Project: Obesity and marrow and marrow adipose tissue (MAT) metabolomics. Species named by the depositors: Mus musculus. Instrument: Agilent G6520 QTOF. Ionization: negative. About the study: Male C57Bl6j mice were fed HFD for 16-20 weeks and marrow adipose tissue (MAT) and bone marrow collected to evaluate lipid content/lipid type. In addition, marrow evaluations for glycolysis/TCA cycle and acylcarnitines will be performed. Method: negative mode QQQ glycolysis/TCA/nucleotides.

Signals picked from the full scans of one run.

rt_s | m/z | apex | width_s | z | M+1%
416 | 249.0 | 1.7e4 | 104 | 1 | 4
416 | 175.0 | 2.6e3 | 21 | - | -
423 | 162.8 | 1.1e3 | 40 | - | -
440 | 175.0 | 1.7e3 | 7 | - | -
441 | 173.0 | 1.4e3 | 31 | - | -
442 | 233.9 | 1.0e3 | 83 | - | -
448 | 437.1 | 4.4e3 | 16 | 1 | 20
450 | 175.0 | 1.6e3 | 8 | - | -
454 | 128.0 | 4.1e3 | 97 | - | -
454 | 175.0 | 1.6e3 | 4 | - | -
461 | 173.0 | 1.3e3 | 55 | - | -
463 | 175.0 | 1.7e3 | 8 | - | -
500 | 175.0 | 2.1e3 | 38 | - | -
500 | 249.0 | 2.0e3 | 20 | - | -
500 | 284.3 | 1.6e3 | 83 | - | -
510 | 163.0 | 1.1e3 | 20 | - | -
528 | 119.0 | 1.1e3 | 30 | - | -
534 | 325.0 | 1.3e3 | 76 | 1 | 34
536 | 279.2 | 1.3e3 | 95 | 1 | 27
551 | 249.0 | 1.4e3 | 6 | - | -
562 | 249.0 | 1.1e3 | 5 | - | -
591 | 175.0 | 1.5e3 | 43 | - | -
618 | 281.2 | 2.2e3 | 60 | - | -
626 | 175.0 | 1.2e3 | 17 | - | -
632 | 175.0 | 1.1e3 | 11 | - | -
650 | 249.0 | 1.3e3 | 9 | - | -
662 | 175.0 | 1.3e3 | 9 | - | -
674 | 173.0 | 1.1e3 | 51 | - | -
676 | 327.0 | 1.1e3 | 10 | - | -
680 | 175.0 | 1.3e3 | 14 | - | -
683 | 325.0 | 2.6e3 | 77 | 1 | 19
683 | 327.0 | 1.1e3 | 4 | - | -
683 | 345.1 | 1.0e3 | 65 | - | -
685 | 339.0 | 1.1e3 | 39 | - | -
689 | 249.0 | 2.5e4 | 99 | - | -
689 | 160.8 | 1.9e3 | 66 | - | -
689 | 173.0 | 1.6e3 | 17 | - | -
689 | 327.0 | 1.1e3 | 7 | - | -
689 | 197.8 | 1.0e3 | 63 | - | -
690 | 247.0 | 4.2e3 | 96 | - | -
